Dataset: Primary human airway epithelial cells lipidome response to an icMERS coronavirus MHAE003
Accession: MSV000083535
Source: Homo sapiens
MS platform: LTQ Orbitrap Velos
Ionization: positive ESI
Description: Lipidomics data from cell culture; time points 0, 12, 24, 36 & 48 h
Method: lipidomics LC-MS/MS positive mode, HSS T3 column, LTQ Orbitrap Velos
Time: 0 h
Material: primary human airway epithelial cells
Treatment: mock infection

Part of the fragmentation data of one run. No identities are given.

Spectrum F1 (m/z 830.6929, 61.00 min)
Peak m/z:
184.0505, 646.6311, 668.8510, 669.7898, 813.7936
I:
999, 88, 53, 182, 121

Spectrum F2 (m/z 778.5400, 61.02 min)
Peak m/z:
184.0442, 264.2930, 390.3782, 598.7004, 600.8107, 616.7283, 636.6819, 637.7335, 653.7205, 654.7565, 663.5659, 733.5692, 734.6714, 735.6805, 743.9043, 759.9312, 760.8146
I:
48, 451, 108, 999, 132, 301, 107, 135, 62, 103, 240, 52, 959, 493, 57, 49, 133

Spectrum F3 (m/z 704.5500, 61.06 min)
Peak m/z:
184.0728, 257.2469, 294.3149, 313.2729, 340.2921, 341.3038, 392.2917
I:
213, 42, 58, 999, 45, 114, 158

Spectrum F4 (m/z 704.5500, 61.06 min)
Peak m/z:
313.2817, 364.3047, 365.3179, 392.3019, 392.9661, 686.6606
I:
200, 146, 72, 999, 54, 158

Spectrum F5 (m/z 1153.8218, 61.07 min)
Peak m/z:
379.4180, 567.5208, 592.4189, 629.6891, 649.6740, 666.8788, 667.8612, 710.1708, 712.0118, 869.8756, 968.1693, 974.0347, 985.9299, 991.7889, 1022.2662, 1042.0529, 1135.3289, 1136.4148
I:
181, 231, 164, 163, 391, 652, 999, 180, 285, 162, 184, 174, 192, 646, 165, 158, 185, 955

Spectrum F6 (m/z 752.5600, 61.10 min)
Peak m/z:
361.3187, 363.3323, 364.3060, 389.4219, 390.3123, 392.3493, 572.6311, 611.6626, 696.7460, 709.5564, 734.7596
I:
47, 219, 77, 44, 999, 198, 149, 49, 43, 288, 208

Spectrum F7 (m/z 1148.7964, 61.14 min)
Peak m/z:
409.4538, 454.8697, 522.5117, 546.4042, 588.5698, 645.0247, 661.8030, 756.7666, 824.9106, 849.0574, 924.9397, 984.9519, 986.9932, 987.8025, 1037.0319, 1063.1890, 1089.2766, 1130.8884
I:
256, 189, 143, 153, 147, 138, 250, 230, 543, 176, 138, 252, 999, 173, 669, 147, 193, 509

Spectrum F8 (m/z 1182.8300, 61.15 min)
Peak m/z:
498.5514, 548.6633, 567.4032, 582.4614, 596.7209, 597.6630, 658.7147, 660.3245, 695.9656, 696.8195, 759.2822, 839.9880, 1020.9104, 1021.9680, 1052.9006, 1071.0288, 1101.5718, 1165.0579
I:
889, 320, 258, 361, 383, 429, 411, 307, 520, 999, 685, 367, 595, 885, 490, 775, 462, 417

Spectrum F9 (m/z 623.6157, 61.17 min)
Peak m/z:
264.3079, 265.2859, 282.2794, 300.2824, 340.3900, 341.4223, 511.4514, 565.6120, 566.4079, 567.4299, 586.7082, 587.7984, 604.7369, 605.6933, 606.7164
I:
119, 82, 116, 253, 70, 58, 44, 999, 45, 546, 42, 63, 665, 979, 139

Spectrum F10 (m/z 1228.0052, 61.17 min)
Peak m/z:
397.7661, 586.5551, 596.8002, 600.5305, 616.6809, 651.5924, 657.8907, 759.8635, 760.7236, 789.1094, 817.9636, 889.9562, 1031.8389, 1110.4813, 1171.9127, 1194.9719, 1210.1923, 1211.8300
I:
300, 163, 173, 182, 205, 140, 158, 185, 999, 161, 159, 128, 174, 198, 332, 177, 217, 182

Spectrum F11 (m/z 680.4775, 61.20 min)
Peak m/z:
362.2063, 379.4556, 467.6728, 506.7992, 507.7466, 508.9636, 565.7752, 568.5560, 578.8499, 604.8616, 622.8182, 623.5991, 624.5483, 633.9528, 645.5767, 661.9954, 662.9164, 663.6602
I:
61, 52, 47, 75, 161, 46, 999, 46, 45, 69, 134, 89, 414, 57, 307, 352, 943, 799

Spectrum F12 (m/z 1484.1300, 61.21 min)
Peak m/z:
363.3861, 364.3459, 367.4092, 392.2806, 589.6709, 613.7478, 730.7739, 736.7642, 753.8006, 754.6710, 755.6003, 780.7098, 976.9044, 981.0312, 1005.0161
I:
84, 141, 61, 391, 120, 145, 503, 43, 79, 999, 48, 55, 162, 150, 61

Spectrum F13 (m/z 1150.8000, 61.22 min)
Peak m/z:
309.3418, 522.7231, 548.5830, 566.4516, 595.9369, 761.9027, 815.2207, 927.0723, 1038.0354, 1039.0668, 1050.7596, 1070.0582, 1091.0122, 1092.9354, 1115.1517, 1119.1820, 1122.1598, 1132.9618
I:
180, 683, 340, 271, 181, 229, 169, 168, 224, 213, 178, 266, 322, 184, 168, 162, 159, 999

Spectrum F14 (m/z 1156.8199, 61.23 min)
Peak m/z:
283.3292, 309.2469, 498.4629, 515.3931, 581.5370, 611.6724, 652.8762, 661.5620, 669.8052, 670.9600, 833.0104, 916.9106, 955.9723, 994.9393, 996.0635, 1084.8612, 1097.2286, 1139.1063
I:
58, 277, 133, 51, 74, 112, 92, 94, 110, 124, 108, 51, 89, 999, 453, 128, 94, 239

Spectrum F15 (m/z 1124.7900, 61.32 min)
Peak m/z:
309.2440, 319.0909, 416.7651, 522.5906, 538.5001, 586.4374, 593.6038, 604.5747, 613.6362, 628.6936, 754.8344, 759.5486, 853.3347, 970.8807, 1013.0658, 1039.1853, 1107.0525, 1107.8958
I:
145, 146, 308, 999, 140, 81, 130, 105, 131, 237, 97, 169, 139, 137, 733, 110, 907, 213

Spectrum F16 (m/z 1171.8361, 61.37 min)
Peak m/z:
277.9221, 472.4126, 481.7196, 494.8806, 582.6705, 587.4121, 588.7625, 611.5721, 647.9473, 1010.0465, 1010.9900, 1011.8505, 1012.7900, 1028.8380, 1041.4656, 1113.5171, 1154.4088, 1155.4075
I:
87, 89, 51, 61, 47, 55, 53, 56, 84, 384, 999, 100, 78, 72, 81, 48, 71, 201

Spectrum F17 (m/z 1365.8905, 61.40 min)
Peak m/z:
594.9391, 683.6184, 760.5990, 761.4614, 772.8042, 798.9772, 799.8180, 829.3378, 971.8157, 982.9474, 998.9644, 999.9324, 1001.1588, 1055.9834, 1144.7999, 1274.7413, 1308.3394, 1309.9520
I:
516, 510, 750, 343, 842, 999, 392, 281, 536, 858, 798, 366, 158, 263, 765, 114, 492, 163

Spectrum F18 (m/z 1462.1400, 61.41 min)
Peak m/z:
339.3581, 340.3523, 364.2871, 365.3808, 392.3063, 393.3795, 589.6727, 590.6758, 591.7386, 713.6758, 730.7052, 731.6680, 732.6467, 733.6852, 955.0228, 981.2091, 982.1794, 982.9384
I:
107, 69, 103, 44, 285, 250, 125, 219, 138, 61, 502, 999, 683, 42, 52, 41, 199, 170

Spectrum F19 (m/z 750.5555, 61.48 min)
Peak m/z:
184.0512, 185.0598, 186.0975, 607.5549, 626.7794, 649.7666, 663.5437, 694.7085, 707.6521, 732.8083, 733.8936
I:
999, 253, 106, 57, 414, 174, 151, 59, 55, 75, 44

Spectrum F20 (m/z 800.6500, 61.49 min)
Peak m/z:
184.0282, 184.9587, 657.7341, 658.7167, 659.6852
I:
361, 40, 71, 116, 999

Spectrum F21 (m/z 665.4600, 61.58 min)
Peak m/z:
552.4572, 553.4449, 608.5709, 609.5106, 646.7537, 647.7254
I:
58, 127, 369, 999, 97, 142

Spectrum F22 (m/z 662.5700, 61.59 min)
Peak m/z:
339.4212, 363.3443, 551.4774, 607.4923, 627.6633, 644.7582, 645.6440
I:
127, 93, 129, 999, 213, 53, 803

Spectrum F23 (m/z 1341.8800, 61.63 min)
Peak m/z:
747.3323, 748.9521, 756.5873, 764.8489, 772.5719, 773.9407, 774.8828, 777.0098, 788.9420, 805.2859, 976.9186, 1001.9430, 1007.2687, 1051.0610, 1156.1704, 1310.2585, 1324.2828, 1325.2639
I:
138, 62, 60, 108, 98, 88, 999, 92, 67, 46, 73, 82, 41, 82, 67, 61, 141, 116

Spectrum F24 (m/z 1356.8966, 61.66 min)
Peak m/z:
597.7656, 744.7535, 745.5575, 757.0472, 759.9543, 760.6467, 761.7441, 762.6660, 773.7632, 787.0239, 787.9609, 788.8308, 789.7852, 954.0135, 1058.9467, 1113.0438, 1263.1367, 1339.7506
I:
134, 340, 150, 122, 189, 634, 626, 232, 138, 151, 437, 470, 999, 135, 109, 236, 111, 117

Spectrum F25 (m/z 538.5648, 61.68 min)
Peak m/z:
239.2955, 267.3039, 268.1760, 281.1900, 283.1286, 485.5349, 492.7644, 505.1655, 508.6743, 519.8232, 520.6608, 521.4128
I:
576, 657, 41, 52, 43, 56, 52, 138, 108, 66, 999, 476

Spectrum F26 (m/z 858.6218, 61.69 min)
Peak m/z:
184.0018, 196.1252, 246.1341, 673.6783, 696.8489, 717.7684, 746.6893, 798.9229, 799.8495, 800.8148, 840.1288, 840.9192
I:
80, 366, 40, 999, 90, 188, 55, 54, 52, 55, 41, 158

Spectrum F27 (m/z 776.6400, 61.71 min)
Peak m/z:
184.0851, 185.0555, 652.7614, 733.6782
I:
432, 114, 999, 94

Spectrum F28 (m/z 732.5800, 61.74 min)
Peak m/z:
184.0727, 339.2884, 340.2917, 341.2943, 368.3226, 393.2940, 591.5699
I:
999, 229, 354, 201, 41, 53, 43

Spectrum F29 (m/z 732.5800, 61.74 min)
Peak m/z:
184.0486, 339.3395, 340.3324, 341.4067, 364.3017, 365.3067, 368.4510, 392.3422, 393.3378, 394.3213, 591.6290, 713.6938, 714.6802
I:
114, 195, 236, 95, 107, 107, 46, 753, 999, 383, 824, 193, 200

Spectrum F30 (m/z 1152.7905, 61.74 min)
Peak m/z:
490.6733, 532.3484, 542.1896, 544.3091, 564.5906, 575.5358, 612.6807, 630.9584, 648.8439, 666.7985, 709.1738, 731.8048, 828.8677, 951.9912, 990.6257, 1051.2045, 1092.9834, 1135.1013
I:
126, 170, 110, 206, 110, 405, 317, 154, 236, 999, 140, 99, 272, 361, 324, 356, 187, 559

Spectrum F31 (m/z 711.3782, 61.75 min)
Peak m/z:
292.2972, 319.3788, 337.3477, 340.0010, 577.7166, 580.7607, 586.6648, 587.7211, 590.7173, 612.6390, 653.8206, 654.6227, 655.5924, 665.5731, 674.6686, 692.8040, 693.7704, 694.4412
I:
72, 185, 999, 253, 54, 68, 82, 72, 76, 81, 55, 113, 228, 90, 57, 668, 538, 485

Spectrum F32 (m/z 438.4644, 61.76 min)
Peak m/z:
327.2783, 380.4622, 383.2145, 420.5003, 421.4557
I:
44, 109, 999, 258, 88

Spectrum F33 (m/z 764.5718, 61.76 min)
Peak m/z:
184.0959, 185.0248, 186.0610, 577.7388, 578.7686, 579.6557, 617.6901, 623.5060, 640.8060, 663.5968, 664.6495, 665.5785, 706.7279, 708.6296, 729.8612, 745.8755, 746.8113, 747.7722
I:
930, 276, 130, 170, 157, 999, 111, 211, 196, 258, 193, 558, 209, 272, 158, 264, 635, 183

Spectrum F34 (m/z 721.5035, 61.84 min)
Peak m/z:
184.0641, 185.0621, 365.3879, 579.7681, 580.7513, 591.6517, 607.1937, 634.7363, 663.7294, 664.6788, 685.8085, 702.7825, 703.8339, 704.8389
I:
999, 95, 309, 152, 107, 69, 43, 57, 99, 92, 50, 207, 270, 77

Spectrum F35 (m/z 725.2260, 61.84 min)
Peak m/z:
361.3386, 364.2924, 365.3665, 386.3867, 390.3746, 579.7515, 625.6595, 664.6810, 666.6323, 667.7119, 668.6727, 669.6530, 681.6785, 682.7141, 688.8163, 689.8419, 706.7520, 707.7147
I:
86, 603, 127, 104, 261, 98, 137, 135, 217, 159, 316, 999, 583, 266, 129, 102, 993, 779

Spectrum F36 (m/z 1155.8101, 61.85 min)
Peak m/z:
345.6702, 427.4678, 444.2817, 535.5157, 570.7607, 669.8840, 731.9282, 786.8737, 939.9545, 967.7294, 993.9794, 994.8926, 1001.2609, 1044.3210, 1058.4640, 1068.7585, 1137.9393, 1138.5510
I:
383, 335, 498, 263, 440, 449, 386, 251, 496, 286, 977, 999, 326, 397, 620, 327, 661, 295

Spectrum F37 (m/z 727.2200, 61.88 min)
Peak m/z:
302.1938, 338.3500, 363.4361, 364.3285, 365.4353, 388.3117, 390.4062, 391.3515, 595.7893, 596.7767, 627.6678, 628.5696, 629.7878, 668.7114, 670.8706, 683.7429, 708.7676, 709.7789
I:
50, 49, 268, 999, 187, 168, 328, 105, 81, 300, 376, 180, 65, 43, 113, 85, 208, 355

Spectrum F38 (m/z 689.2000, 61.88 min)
Peak m/z:
149.0444, 221.0837, 223.0800, 343.0148, 344.0150, 356.0695, 357.0667, 358.0671, 359.0632, 360.0305, 361.0249, 362.0254, 363.0231, 364.0232, 431.0851, 432.0862, 433.0840, 434.0840
I:
334, 260, 300, 350, 415, 294, 684, 655, 401, 403, 971, 999, 639, 335, 402, 824, 474, 464

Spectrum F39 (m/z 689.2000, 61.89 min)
Peak m/z:
343.0380, 344.0637, 345.0511, 357.1060, 358.1093, 430.1425, 431.1395, 432.1496, 433.1266, 434.1383, 633.5436, 671.7945
I:
56, 55, 45, 60, 65, 93, 243, 401, 279, 226, 999, 41

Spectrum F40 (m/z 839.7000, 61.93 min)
Peak m/z:
184.0610, 780.7043, 821.7928
I:
999, 295, 316

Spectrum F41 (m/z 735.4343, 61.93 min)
Peak m/z:
184.0128, 184.9513, 321.9995, 361.3800, 379.3942, 591.7220, 592.7757, 593.6825, 594.6643, 615.7005, 637.6792, 716.7188, 717.8799, 718.5217
I:
722, 76, 244, 345, 999, 48, 102, 555, 121, 57, 124, 134, 215, 333

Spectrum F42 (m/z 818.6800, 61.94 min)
Peak m/z:
184.0156, 185.0199, 632.6697, 633.6998, 663.6783, 677.7599, 800.7505
I:
654, 112, 40, 999, 44, 44, 197

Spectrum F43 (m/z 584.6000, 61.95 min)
Peak m/z:
296.3302, 299.3177, 356.3514, 370.3669, 384.3828, 566.5860, 584.5958
I:
50, 69, 591, 40, 53, 118, 999

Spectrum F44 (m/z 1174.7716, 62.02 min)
Peak m/z:
1012.9155, 1013.9154
I:
999, 116

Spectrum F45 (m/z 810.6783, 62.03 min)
Peak m/z:
146.9814, 184.0728, 207.9975, 252.2670, 264.2679, 605.5466, 626.5825, 627.5878, 751.5809, 810.6743
I:
331, 999, 109, 46, 173, 87, 118, 919, 431, 60

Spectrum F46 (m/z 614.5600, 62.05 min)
Peak m/z:
264.2678, 324.3616, 325.3644, 352.3931, 353.3961, 354.3998, 371.3698, 380.4236, 381.4274, 382.4283, 398.3975, 399.4016, 400.4043, 426.4290, 427.4320, 428.4365, 595.6214, 596.6267
I:
361, 216, 393, 254, 554, 227, 428, 252, 619, 221, 337, 772, 410, 445, 999, 576, 321, 335

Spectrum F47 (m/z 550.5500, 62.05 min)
Peak m/z:
95.0856, 97.1007, 109.1013, 111.1167, 123.1166, 126.8560, 137.1313, 208.9916, 213.0651, 221.0858, 239.2377, 275.2732, 317.6671, 342.2080, 446.9420, 462.5435, 523.7308, 532.5458
I:
999, 600, 857, 411, 616, 328, 417, 284, 289, 370, 807, 313, 285, 364, 354, 386, 296, 778

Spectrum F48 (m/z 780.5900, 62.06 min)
Peak m/z:
364.3025, 389.3674, 390.3172, 391.3442, 392.3132, 418.3444, 420.3688, 639.6496, 656.6962, 721.6927, 736.6567, 737.6418, 761.9358, 762.7014
I:
72, 309, 999, 391, 876, 135, 43, 63, 49, 49, 421, 199, 41, 374

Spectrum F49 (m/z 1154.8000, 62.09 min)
Peak m/z:
362.3129, 406.1776, 620.5481, 650.8704, 654.6585, 668.8384, 721.5366, 778.8055, 791.5858, 851.6947, 956.8699, 966.8289, 1042.4735, 1077.3312, 1119.1201, 1123.2499, 1135.7252, 1137.1013
I:
464, 616, 482, 440, 522, 852, 623, 546, 961, 723, 605, 503, 602, 645, 999, 784, 591, 804

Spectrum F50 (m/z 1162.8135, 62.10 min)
Peak m/z:
560.5364, 645.7508, 656.7980, 657.8865, 658.8357, 659.9052, 660.8621, 674.9100, 675.9738, 676.8607, 838.7404, 1001.0597, 1002.1212, 1050.9437, 1077.0243, 1113.0814, 1134.4677, 1144.9589
I:
205, 329, 680, 490, 915, 227, 285, 301, 821, 999, 244, 766, 194, 224, 258, 200, 219, 329

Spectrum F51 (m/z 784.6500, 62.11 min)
Peak m/z:
184.0453, 390.2922, 391.2990, 392.2990, 393.3329, 394.3717, 395.3698, 418.3309, 419.3348, 420.3632, 604.7965, 643.7125, 724.6157, 725.6788, 765.7717, 766.7543
I:
173, 752, 999, 539, 224, 338, 245, 79, 151, 113, 48, 365, 48, 59, 125, 551

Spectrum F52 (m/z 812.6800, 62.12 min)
Peak m/z:
184.0212, 208.0149, 514.1619, 605.7180, 627.7068, 632.2881, 671.6936, 713.7382, 715.7090, 725.6370, 753.5824, 791.3138, 794.8171, 796.8073
I:
606, 211, 51, 225, 102, 67, 999, 107, 205, 171, 305, 270, 947, 91

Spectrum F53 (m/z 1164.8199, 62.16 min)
Peak m/z:
407.4724, 484.3425, 514.4344, 550.5195, 567.5629, 702.8035, 837.9531, 839.7860, 930.0504, 1002.8115, 1052.9426, 1054.1733, 1089.0713, 1105.0612, 1129.3564, 1133.1373, 1147.2299, 1148.1052
I:
238, 190, 236, 248, 290, 216, 215, 320, 273, 360, 999, 282, 284, 394, 220, 217, 873, 329

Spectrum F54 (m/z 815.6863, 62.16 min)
Peak m/z:
184.0797, 185.0688, 632.6829, 654.7911, 655.7645, 799.7976
I:
999, 137, 493, 40, 218, 123

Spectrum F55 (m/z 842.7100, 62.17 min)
Peak m/z:
184.0987, 309.3260, 657.7118, 680.7961, 824.8876
I:
496, 63, 999, 297, 46

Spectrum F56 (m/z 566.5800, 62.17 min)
Peak m/z:
267.3181, 300.3719, 309.3609, 310.3817, 510.4336, 520.6899, 537.7205, 538.7413, 547.7313, 548.7024, 549.6617
I:
999, 166, 49, 62, 47, 43, 133, 50, 54, 705, 96

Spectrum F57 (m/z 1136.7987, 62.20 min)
Peak m/z:
384.4468, 620.8062, 630.8085, 631.8306, 632.7653, 633.7994, 648.7117, 649.8553, 650.7667, 812.8995, 873.1168, 973.8174, 974.9402, 975.8435, 995.0439, 1030.4823, 1032.1802, 1120.0455
I:
99, 181, 165, 820, 809, 89, 412, 999, 976, 120, 98, 211, 759, 92, 140, 150, 109, 92

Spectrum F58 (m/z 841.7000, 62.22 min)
Peak m/z:
184.0564, 185.0166, 186.0597, 656.6828, 782.8547, 783.8553, 785.7347, 823.8752
I:
999, 227, 91, 214, 81, 41, 43, 377

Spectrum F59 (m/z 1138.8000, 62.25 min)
Peak m/z:
464.4303, 536.4485, 552.5447, 556.4733, 576.4449, 633.6996, 649.7717, 650.8344, 652.0133, 652.8695, 812.7017, 814.9426, 859.1138, 875.1405, 894.9558, 976.7699, 1027.2588, 1121.0688
I:
344, 412, 345, 999, 326, 403, 687, 541, 586, 699, 302, 339, 465, 323, 540, 775, 588, 973

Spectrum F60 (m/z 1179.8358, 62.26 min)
Peak m/z:
335.2704, 491.3851, 541.5914, 575.1102, 582.6799, 634.5790, 734.6986, 840.6056, 843.9707, 844.8580, 898.0271, 933.0443, 940.7334, 948.9641, 1012.8602, 1025.1588, 1153.3442, 1163.1161
I:
223, 146, 183, 129, 141, 182, 181, 223, 180, 143, 184, 220, 192, 168, 129, 282, 205, 999

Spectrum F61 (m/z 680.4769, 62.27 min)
Peak m/z:
619.7150, 620.7816, 622.8195, 623.5740, 624.4938, 644.7529, 645.6799, 661.6962, 662.7409, 663.6995
I:
73, 67, 76, 61, 335, 64, 41, 123, 999, 126

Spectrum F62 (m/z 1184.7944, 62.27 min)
Peak m/z:
1022.9541, 1023.9464
I:
999, 171

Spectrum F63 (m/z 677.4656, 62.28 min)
Peak m/z:
565.4820, 621.5306, 622.3318
I:
128, 999, 61

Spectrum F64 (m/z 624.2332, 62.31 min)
Peak m/z:
149.0444, 167.0549, 209.0109, 221.0837, 225.0422, 227.0210, 239.0942, 281.0501, 295.1022, 299.0608, 313.1130, 355.0690, 359.0279, 369.1207, 605.6403
I:
475, 208, 41, 999, 915, 60, 697, 209, 443, 422, 90, 102, 47, 146, 43

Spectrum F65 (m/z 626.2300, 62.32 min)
Peak m/z:
149.0444, 167.0544, 221.0837, 222.0843, 223.0797, 225.0424, 227.0385, 239.0941, 240.0948, 241.0911, 295.1023, 296.1027, 297.0994, 299.0605, 301.0572, 369.1213, 371.1186, 608.5901
I:
490, 230, 999, 311, 354, 644, 324, 680, 228, 263, 544, 237, 508, 300, 254, 217, 272, 336

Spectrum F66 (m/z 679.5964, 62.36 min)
Peak m/z:
440.2058, 441.2075, 510.2841, 511.2890, 566.3457, 567.3491, 622.4059, 623.4116
I:
87, 67, 80, 122, 432, 999, 54, 297

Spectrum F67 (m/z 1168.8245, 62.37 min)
Peak m/z:
566.5211, 582.5916, 594.3406, 602.8406, 610.7613, 614.3887, 682.0536, 682.8491, 854.0323, 927.0033, 1006.9320, 1030.3008, 1083.2112, 1088.1593, 1133.0614, 1137.4856, 1151.1270, 1152.1034
I:
325, 195, 231, 197, 255, 254, 303, 507, 301, 274, 842, 199, 277, 999, 290, 234, 319, 649

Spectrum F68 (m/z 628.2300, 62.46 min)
Peak m/z:
221.0815, 222.0659, 223.0625, 295.0979, 296.1598, 297.1155, 298.1117, 299.1253, 370.2092, 371.1282, 372.2005, 373.1539, 445.2792, 447.1743, 571.6441, 572.6116, 609.6945, 611.1509
I:
164, 118, 250, 133, 119, 269, 118, 99, 88, 284, 164, 157, 94, 84, 116, 156, 415, 999

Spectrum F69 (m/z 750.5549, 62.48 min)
Peak m/z:
164.0086, 184.0727, 185.0763, 186.0771, 361.2729, 626.5848
I:
54, 999, 292, 101, 48, 57

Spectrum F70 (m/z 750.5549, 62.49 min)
Peak m/z:
184.0406, 184.9196, 361.3918, 390.3733, 451.4841, 603.6787, 609.7084, 626.8011, 649.8140, 663.5771, 677.6819, 690.8234, 692.8011, 693.6233, 694.7413, 707.6736, 732.0374, 732.8701
I:
999, 245, 128, 606, 145, 146, 290, 677, 120, 343, 103, 173, 91, 344, 630, 763, 256, 598

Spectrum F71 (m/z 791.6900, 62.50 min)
Peak m/z:
184.0375, 185.0198, 186.0365, 605.6870, 606.6542, 773.7717
I:
661, 177, 88, 90, 999, 102

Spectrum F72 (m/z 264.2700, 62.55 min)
Peak m/z:
109.0419, 121.1503, 126.1368, 132.1169, 137.1238, 146.1588, 152.1903, 155.1109, 162.2129, 189.1732, 204.1925, 205.0504, 206.2492, 222.2638, 229.1426, 230.1234, 246.1975, 247.2730
I:
203, 204, 116, 999, 175, 184, 90, 165, 52, 69, 348, 119, 144, 180, 164, 138, 671, 782

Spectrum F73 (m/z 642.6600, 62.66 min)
Peak m/z:
296.3302, 297.3338, 298.3363, 469.4796, 470.4830, 483.4960, 484.4984, 497.5114, 498.5146, 511.5270, 512.5298, 525.5416, 526.5460, 539.5585, 540.5604, 554.5764, 568.5927, 624.6550
I:
769, 999, 400, 786, 866, 551, 661, 362, 571, 356, 521, 316, 544, 335, 642, 634, 375, 925

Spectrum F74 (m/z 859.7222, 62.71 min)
Peak m/z:
184.0566, 674.7349, 841.8710
I:
999, 126, 141
